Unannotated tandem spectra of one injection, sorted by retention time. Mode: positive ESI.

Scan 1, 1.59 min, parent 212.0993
83.0860;80
92.8749;53
99.0411;43
105.0325;376
106.0309;63
123.0385;64
125.0643;44
127.8451;54
149.0589;1000
150.0612;264
151.0989;49
153.0895;47
154.0527;44
155.0660;53
156.0254;43
176.1178;43
177.0496;46
177.0926;46
195.0588;83
195.0959;54
200.0497;58
204.0791;85

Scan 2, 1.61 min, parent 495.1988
95.0852;68
132.1032;61
150.0573;63
150.0744;62
153.0575;71
185.0786;153
209.0788;183
217.0871;71
227.0865;107
259.0853;62
273.0822;62
283.1356;61
283.1573;62
286.0166;62
316.1356;71
337.1036;1000
337.1717;61
338.1068;176
344.0797;61
347.1285;62
355.0656;67
477.1335;62

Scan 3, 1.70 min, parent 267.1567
85.1020;232
97.0961;155
105.0404;155
105.0649;158
111.0799;146
115.0720;193
123.0979;146
141.1143;149
155.1055;271
165.0053;161
176.1441;146
178.0620;211
178.0918;173
211.1302;190
213.0002;149
221.1121;214
233.2302;229
246.0143;149
249.1497;182
251.1794;190
261.0663;173
267.1567;1000

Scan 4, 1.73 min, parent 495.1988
185.0774;234
197.0108;70
197.0889;83
211.0033;67
213.0700;69
213.1077;67
227.0887;66
250.0750;61
253.0987;127
273.0658;70
308.0728;61
315.1202;66
323.0367;70
331.0566;94
337.1056;1000
337.2082;64
338.1116;109
348.1181;81
352.6688;67
416.0968;77
423.1003;69
433.1523;62

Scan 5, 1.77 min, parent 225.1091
87.0440;149
93.0972;145
97.0237;163
97.0639;143
99.0414;168
105.0322;168
107.0856;149
109.0695;154
116.0772;152
123.1178;170
125.0642;156
127.1106;145
133.1012;147
153.0501;149
165.0856;237
172.0655;161
181.0666;168
186.0652;168
191.1415;154
192.1334;168
207.1360;255
225.1119;1000

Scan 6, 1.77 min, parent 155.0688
97.0628;402
99.0440;479
109.0632;889
109.1048;590
111.0430;889
112.1131;504
113.0707;521
117.9329;692
119.0830;547
127.0730;504
136.9703;256
137.0575;359
137.1029;436
138.0986;496
139.1096;581
155.0688;1000

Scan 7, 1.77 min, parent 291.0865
92.0472;378
102.1191;280
107.0486;311
119.0482;280
123.0483;855
127.0326;337
130.0465;295
132.1008;306
135.0831;570
136.0760;534
139.0370;1000
165.0513;332
173.0876;347
176.0526;684
207.0629;275
221.0855;342
247.1131;295
253.0637;290
255.1329;368
257.1881;290
275.1601;352
291.0875;539

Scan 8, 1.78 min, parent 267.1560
105.0343;505
123.0803;557
151.0768;598
151.0939;515
166.0411;866
168.1043;505
169.9469;660
180.0489;835
183.0998;639
187.1160;619
194.1279;660
203.1230;774
207.1316;536
210.0859;732
218.1133;732
222.1212;680
228.0949;557
230.0927;588
231.1432;670
245.0736;629
249.1546;598
267.1575;1000

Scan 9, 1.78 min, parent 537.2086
137.0633;78
149.0605;68
159.8374;70
193.0382;69
207.0972;71
210.0600;73
223.0876;60
223.1037;67
225.1092;246
229.1168;63
233.0784;77
257.0479;66
299.1455;67
300.1587;59
319.1362;64
323.1115;76
332.1025;64
337.1047;1000
338.1045;171
345.0611;62
365.1346;241
443.0877;60

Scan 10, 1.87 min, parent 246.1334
86.0196;513
87.0607;597
93.0723;529
102.0544;487
141.0931;538
145.0878;513
146.1024;613
153.0891;950
165.0951;504
167.0724;538
167.1117;1000
169.1208;900
173.1311;563
176.9709;521
191.1043;647
193.0806;513
205.0798;571
211.0985;504
211.1391;563
236.0987;555
238.9017;496
243.2350;563

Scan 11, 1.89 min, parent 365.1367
118.0862;73
133.1012;68
161.9782;61
167.0719;114
168.0992;80
168.9198;85
183.0649;84
188.1245;87
205.0428;63
221.2659;69
236.1140;92
243.1110;60
244.1038;64
246.1454;89
255.0853;60
276.1588;64
283.0257;65
287.1540;95
305.0865;70
313.1913;77
363.1440;70
365.1351;1000

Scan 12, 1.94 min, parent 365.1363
120.0798;77
132.1055;70
133.0715;80
137.0565;74
139.0112;76
139.0464;66
167.0671;108
167.0854;71
168.0737;72
181.0855;70
185.0878;65
195.1042;72
205.0827;122
211.1015;71
213.0787;65
259.1462;71
262.1243;75
270.0979;92
271.0494;65
351.2220;66
363.1154;106
365.1381;1000

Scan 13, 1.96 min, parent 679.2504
153.8849;32
243.1016;30
244.1038;27
263.1067;37
284.1739;29
296.1259;29
304.8816;27
331.2337;28
337.1045;447
338.1076;81
341.0334;29
348.8156;32
351.0578;28
365.1353;1000
365.1827;53
365.2471;31
366.1394;252
367.1322;97
367.2100;60
371.1286;29
397.1700;28
611.2867;36

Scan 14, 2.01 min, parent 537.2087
163.0779;61
167.1057;83
181.0772;64
188.1315;60
194.0530;55
221.0736;56
222.1122;53
225.0686;85
225.1074;209
238.0574;60
253.0794;54
257.0553;61
263.1387;61
278.1873;54
292.1370;55
292.1777;56
309.1096;53
327.1760;53
337.1036;1000
338.1059;260
339.1033;53
353.1589;77

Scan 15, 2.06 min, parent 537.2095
170.0586;50
199.0613;69
223.0927;108
225.1092;149
237.1507;49
246.1799;48
257.2489;46
265.1097;59
267.1267;112
269.1010;55
277.0575;49
285.7983;58
291.0827;61
308.1323;46
311.2316;49
337.1043;1000
338.1092;285
339.1018;65
365.1827;46
414.1447;45
492.2270;56
518.2606;49

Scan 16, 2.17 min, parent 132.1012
76.0342;172
86.0941;807
86.9532;80
87.0997;135
87.9477;37
95.0833;365
103.0574;178
113.0306;221
113.9624;156
115.0707;40
125.1199;18
132.0997;1000

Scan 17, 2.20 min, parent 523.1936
150.0597;89
157.0849;58
162.0465;59
167.0699;73
209.0793;126
246.1329;55
247.2881;58
251.1226;59
252.1255;73
261.0471;55
265.1034;120
265.1387;60
267.1175;118
283.1160;83
283.1515;100
297.1347;72
311.1787;56
323.1450;98
333.0052;57
337.1038;1000
337.1596;71
338.1106;299

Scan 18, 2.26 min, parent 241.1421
85.0635;378
99.0446;578
100.0486;283
105.0323;446
107.0588;251
121.1013;538
123.0759;395
126.0554;259
139.0697;263
149.0986;426
163.1175;275
167.1029;311
177.0893;383
178.0991;263
181.0890;275
183.1385;311
197.0804;259
197.1250;390
205.1263;283
207.1367;406
226.1058;263
241.1403;1000

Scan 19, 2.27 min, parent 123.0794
79.0524;149
81.0689;146
88.0241;250
95.0851;217
96.0822;137
104.0283;190
105.0690;155
123.0790;1000

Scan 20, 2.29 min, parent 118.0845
116.9311;204
117.0902;222
118.0429;222
118.0623;120
118.0850;1000

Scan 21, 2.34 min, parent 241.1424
101.0553;215
121.0620;186
125.0969;286
145.0700;171
149.0971;189
153.0897;273
155.0710;199
165.1332;202
167.1024;255
181.0845;186
189.0908;291
197.1265;178
205.1210;171
207.0963;171
207.1409;383
211.1390;205
216.9788;176
219.0539;189
223.0943;454
223.1321;428
225.1476;184
241.1424;1000

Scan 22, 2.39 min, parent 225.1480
85.0287;716
97.1020;395
99.0423;516
119.0820;484
120.0906;353
121.0270;411
123.0775;342
123.1163;921
131.0862;353
149.0962;484
161.0978;626
167.1024;547
173.0474;400
177.0555;416
179.1033;368
181.0492;968
193.0438;374
207.1402;874
208.1055;516
208.1370;400
209.1534;1000
225.1495;621

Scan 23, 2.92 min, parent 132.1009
86.0942;334
87.0997;61
95.0833;51
96.0842;49
110.0871;92
113.9620;89
115.0750;85
132.1008;1000

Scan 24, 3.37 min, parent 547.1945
97.0649;28
119.0864;29
181.0485;209
182.0486;39
186.0871;34
199.0598;33
233.0779;161
239.1202;41
253.1826;29
258.0755;29
267.1658;31
335.1483;28
337.1056;1000
337.1628;43
337.1966;55
338.1088;205
338.2075;28
339.1329;38
339.1757;28
343.1052;40
509.2900;28
527.3311;32

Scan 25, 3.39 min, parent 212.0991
85.1094;11
105.0327;405
105.0649;12
106.0366;35
124.0482;11
137.1006;11
149.0137;12
149.0593;1000
150.0617;117
150.9938;10
151.0687;11
153.0880;15
195.1217;14
195.1399;16

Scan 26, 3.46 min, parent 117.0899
75.0459;77
87.0403;104
89.0599;229
97.0609;105
98.0643;72
100.0407;25
117.0896;1000

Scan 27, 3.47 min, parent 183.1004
95.0874;316
97.0631;423
101.0593;340
109.0737;335
110.0517;279
112.1132;349
123.0769;340
125.0575;493
126.0600;270
127.0775;405
133.0279;377
137.0936;274
137.1313;335
143.9933;270
155.0685;498
159.9703;293
165.0910;479
165.1263;521
167.1111;316
170.0741;298
180.0197;279
183.1002;1000

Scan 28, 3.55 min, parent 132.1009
86.0957;274
87.0980;111
99.1046;65
101.0415;95
132.1014;1000

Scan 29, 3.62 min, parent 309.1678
99.0767;151
107.0876;131
125.0686;104
125.0942;116
135.0796;101
138.1296;107
145.1260;104
147.1204;100
159.1144;151
165.1240;172
183.1061;104
193.0922;100
265.1713;120
273.1810;168
275.2022;104
287.7740;93
291.1960;178
292.1884;182
292.2266;494
293.2157;155
307.1848;112
309.1678;1000

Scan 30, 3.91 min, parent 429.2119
123.0797;208
143.1080;195
162.0972;182
165.0488;177
177.0529;177
183.1014;198
189.1145;168
207.1364;185
243.1276;165
273.1786;245
275.1274;226
361.2406;179
375.2142;181
377.2284;195
377.2541;166
391.2382;189
393.2664;161
395.2477;171
411.2358;158
413.2558;316
427.1939;1000
429.2058;390

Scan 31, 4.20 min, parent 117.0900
100.9773;1000

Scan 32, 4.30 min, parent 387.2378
123.0781;500
125.0919;269
127.0752;334
143.1054;254
175.0745;314
181.1237;328
183.1010;684
184.1018;308
199.1344;328
213.1481;278
242.2119;254
275.1991;290
337.2298;314
350.2016;317
351.2173;485
351.2509;272
353.1989;278
353.2323;257
369.2610;281
371.2050;284
385.2383;461
387.2394;1000

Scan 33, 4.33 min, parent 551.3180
93.0696;106
104.1022;125
165.1304;112
184.0759;113
217.0869;114
227.1283;158
233.0759;160
279.1543;127
279.1928;158
309.1735;143
336.1896;119
337.1128;152
338.1083;109
349.2049;108
373.2322;128
381.2411;117
435.2330;106
533.3079;116
535.3140;107
549.3019;428
549.3633;200
551.3156;1000

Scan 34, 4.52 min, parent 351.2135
109.0623;116
114.0897;65
138.0635;65
142.0936;81
149.0945;74
161.0938;75
181.0933;67
184.1071;66
187.0941;64
189.0597;85
193.1155;66
209.1160;74
217.0869;71
221.1120;70
233.1997;70
249.1169;66
265.1191;66
275.1949;66
333.2529;72
334.2983;65
349.1989;226
351.2157;1000

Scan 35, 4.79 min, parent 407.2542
93.0685;68
100.1103;68
107.0849;76
115.0388;87
120.0885;78
139.0495;215
153.0920;75
181.0837;80
189.1135;163
190.1181;89
227.1271;166
233.1150;113
236.1324;69
267.1591;115
277.2104;101
287.1608;82
373.2249;137
388.2035;82
389.2378;89
405.2236;101
405.2651;95
407.2529;1000

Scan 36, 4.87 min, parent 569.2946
143.1081;102
167.1093;81
171.0986;94
177.0526;86
195.0983;86
209.1524;81
221.1167;76
223.1383;73
227.1255;78
228.1262;79
245.1371;74
258.2486;106
268.1603;79
381.2258;75
395.2031;74
409.1810;75
535.3164;125
537.3490;82
566.3307;92
566.3707;185
567.3107;202
569.2936;1000

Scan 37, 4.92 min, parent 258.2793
88.0765;93
90.0877;89
99.0859;80
105.0324;66
113.9541;119
117.0862;69
125.0588;82
133.0990;66
145.0305;115
163.0763;74
164.0736;66
174.0951;72
175.1090;74
198.1145;73
198.2237;82
207.1771;77
212.2353;73
223.1715;141
235.1256;103
239.1786;98
241.1841;102
258.2794;1000

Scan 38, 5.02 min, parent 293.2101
105.0669;282
107.0835;308
123.0791;290
141.1214;271
146.0984;327
147.0794;274
163.1055;391
174.0975;274
178.9969;282
179.1086;274
229.2041;290
230.1906;267
244.1223;515
246.1828;485
249.1458;274
268.1736;278
269.2555;263
274.1827;398
275.1998;1000
277.1769;365
277.2160;451
293.2142;571

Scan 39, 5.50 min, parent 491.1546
105.0323;118
106.0342;11
120.0793;17
132.1015;34
149.0590;149
150.0616;28
160.9899;62
179.0003;50
193.0865;11
197.0106;26
249.0470;11
267.0542;28
273.0718;21
285.0639;23
327.0525;12
334.0979;1000
335.1001;72
336.0876;31
371.0831;68
389.0901;32
475.1079;115
476.1078;36

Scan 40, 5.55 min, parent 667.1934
149.0590;57
155.1040;77
171.1021;68
193.1211;70
227.1275;62
243.1388;62
293.2083;83
337.1045;135
338.1060;94
351.1151;63
351.1515;62
351.2138;153
353.0796;1000
353.2346;78
354.0833;235
355.0764;152
355.2105;190
373.2269;121
391.2349;65
646.3533;59
664.4331;105
665.3765;96

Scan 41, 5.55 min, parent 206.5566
97.0746;388
105.0323;1000
106.0411;187
107.0568;279
147.0819;269
149.0897;251
160.9703;96
160.9904;639
161.1318;82
179.0022;178
180.0009;183
180.0996;292
195.0447;808
195.9741;187
196.1188;265
197.0150;388
198.0164;132
204.0477;306

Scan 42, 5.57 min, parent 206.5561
104.9875;264
105.0310;1000
106.0371;414
110.1016;336
147.0868;105
147.9820;318
150.0646;214
160.9891;268
165.1126;177
179.0235;136
179.9983;209
181.0078;123
182.9762;200
188.1017;268
189.1637;318
195.0477;595
196.1199;309
197.0094;268
200.9829;223
202.0169;182
204.0591;668

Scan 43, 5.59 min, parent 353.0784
97.0668;451
107.0847;438
121.1007;451
141.0694;412
145.0997;405
147.1132;497
165.0462;418
165.1586;431
173.1101;405
197.1502;373
216.0543;392
223.1682;425
243.1853;451
252.0970;379
265.1483;458
267.2272;379
279.2370;366
287.2415;379
288.1538;418
315.7327;418
351.2118;758
353.0759;1000

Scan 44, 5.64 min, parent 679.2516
149.0631;73
163.1131;61
167.1040;50
184.0727;45
207.0946;57
223.1295;122
325.2270;53
337.1042;921
337.2284;62
338.1091;70
339.1147;45
365.1363;1000
365.2644;61
366.1383;320
367.1497;45
367.2024;60
367.2462;92
395.2117;45
641.3615;46
659.3881;53
677.3738;84
677.4357;50

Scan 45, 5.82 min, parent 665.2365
95.0464;43
107.0845;38
132.0986;43
161.0914;37
189.1108;46
190.1108;39
193.1177;40
197.0776;45
210.1192;46
289.1752;43
337.1043;1000
337.1614;49
338.1069;136
339.1245;40
351.1213;812
351.2002;61
352.1226;246
353.0782;176
353.2033;74
627.4113;40
663.3722;48
663.4231;102

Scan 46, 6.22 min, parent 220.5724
105.0325;1000
131.9752;250
159.1470;250
160.9925;214
161.0990;183
161.9984;232
163.0731;768
163.1110;254
164.0492;71
164.9798;250
177.1216;121
177.1692;134
178.9889;80
182.9708;188
203.2024;219
206.1971;116
209.0621;536
209.7835;76
215.0245;335
217.1954;107
218.0650;322

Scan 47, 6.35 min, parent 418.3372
123.0352;149
141.0484;326
159.0637;212
160.0665;62
169.0502;385
170.0549;48
187.0655;494
188.0674;75
197.0512;74
197.1241;87
215.0665;366
216.0708;69
225.1289;43
243.1414;50
271.1416;1000
272.1451;130
299.2146;209
327.2140;166
345.2281;52
401.3057;353
402.3083;159
418.3427;45

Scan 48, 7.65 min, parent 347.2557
93.0685;82
98.9877;102
110.1058;65
125.1287;74
128.1486;67
139.1096;81
179.1007;72
193.2012;70
209.1276;76
220.1319;86
231.1251;68
253.2440;78
269.1381;63
283.2565;76
290.1572;74
313.2744;67
314.2827;91
327.2841;143
332.2729;104
333.3022;82
345.1830;78
347.2574;1000

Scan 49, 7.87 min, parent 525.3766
97.1020;41
133.0841;51
167.1417;41
177.0845;40
183.1093;46
191.1344;45
193.0879;38
207.0858;38
209.0775;50
211.0955;127
232.1355;38
241.1961;39
242.2797;41
285.2740;41
327.2003;47
489.3580;68
493.3833;66
507.4371;51
509.4075;77
510.4135;48
523.3611;1000
525.3776;977

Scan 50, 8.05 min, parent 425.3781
95.0897;433
123.1155;333
135.0760;333
141.0882;348
152.9975;602
164.9183;343
180.9867;1000
198.9964;518
209.0670;368
219.1761;343
219.2124;418
229.1993;478
237.2146;318
255.0691;333
283.2366;408
293.3203;338
384.8433;343
387.3548;328
407.3665;721
408.3773;328
423.3149;328
423.3586;418

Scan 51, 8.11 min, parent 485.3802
111.1157;25
119.0886;28
125.0911;26
125.1311;25
147.0836;29
151.0761;43
191.0990;30
195.1432;27
207.0632;28
227.1323;26
236.0990;26
257.2044;26
302.2049;28
327.2917;35
352.3108;25
358.7161;28
451.3418;29
465.3797;26
466.3834;52
483.3370;27
483.3697;28
485.3817;1000

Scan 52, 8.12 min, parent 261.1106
144.1079;165
167.1086;117
189.0792;196
219.1394;101
225.1149;174
225.1447;66
227.1655;199
244.1724;218
245.1425;161
261.1113;1000

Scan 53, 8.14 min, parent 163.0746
105.0337;1000
106.0369;270
145.0828;292
146.0565;308
163.0732;875

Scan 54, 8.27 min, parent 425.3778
95.0841;558
123.1134;374
133.1035;495
150.1669;403
159.1003;854
163.1479;650
175.1535;466
180.9883;1000
189.1630;558
191.1814;680
203.1772;466
205.1929;578
217.1968;680
246.2295;490
255.0581;340
271.2406;350
275.2379;350
407.3638;854
408.3698;345
423.2534;505
423.3136;578
425.3793;976

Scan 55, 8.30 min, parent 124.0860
123.0428;80
123.0869;66
123.9662;60
124.0369;150
124.0855;1000
124.1167;51

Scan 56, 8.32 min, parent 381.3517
81.0671;256
97.1001;422
127.0761;419
137.0960;206
145.1025;392
151.1526;209
159.1188;399
161.1116;199
173.1329;339
186.7872;246
193.1985;206
207.2146;259
215.2108;203
241.1921;332
247.2421;209
255.2314;206
261.2539;422
275.3303;199
287.2888;216
315.3021;243
379.2838;369
381.3533;1000

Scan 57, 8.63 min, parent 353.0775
133.0874;216
152.0974;313
159.8423;195
181.0773;286
192.0617;351
209.1533;65
233.0753;184
283.1627;308
295.1891;341
306.1322;222
321.2382;373
333.2046;211
334.3019;324
335.2660;351
351.1209;81
351.1694;330
351.2121;416
351.3296;135
353.0788;1000

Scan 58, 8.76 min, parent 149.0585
105.0330;810
116.8754;367
120.9264;29
121.0795;329
147.1157;43
149.0583;1000

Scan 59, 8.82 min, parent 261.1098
167.1109;144
177.1638;129
180.0942;71
191.1179;96
202.1298;169
207.1401;138
208.7855;13
227.1561;117
245.1949;88
249.1483;23
261.1123;1000

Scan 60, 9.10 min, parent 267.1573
112.0816;145
121.1123;148
153.0944;73
181.1228;160
183.0999;187
189.1309;139
191.1125;178
195.1180;181
207.1402;121
208.8373;54
209.0758;145
225.1116;166
248.1673;124
250.1503;157
251.2519;115
267.1562;1000

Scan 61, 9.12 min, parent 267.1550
101.0570;123
123.0492;103
133.0918;101
154.9839;13
157.0995;146
165.0689;103
179.0604;97
205.1904;77
207.0969;75
207.1484;82
214.8198;90
222.1872;127
231.1216;86
241.1525;88
249.1385;112
250.1467;62
251.1884;110
259.9654;13
267.1559;1000

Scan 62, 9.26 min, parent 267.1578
102.0570;191
129.0640;195
135.0994;277
191.0990;195
191.1402;214
195.0959;180
195.1265;161
199.1146;150
205.1341;49
209.1163;165
224.1525;266
243.0926;176
249.1502;229
250.0814;262
250.1506;165
264.3142;120
265.2037;22
267.1557;1000

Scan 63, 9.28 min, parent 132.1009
86.0941;423
87.0998;91
91.9634;73
116.9770;101
121.9671;54
132.1010;1000

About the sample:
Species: Homo sapiens
Instrument: maXis
Preparation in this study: Swab samples analyzed by LC-MS on a C18 column in positive mode, maXis instrument.
Material: skin swab, chest
Method: C18 column, positive mode, maXis
Study: Surferbiome London
Keywords: surferbiome, american gut
MassIVE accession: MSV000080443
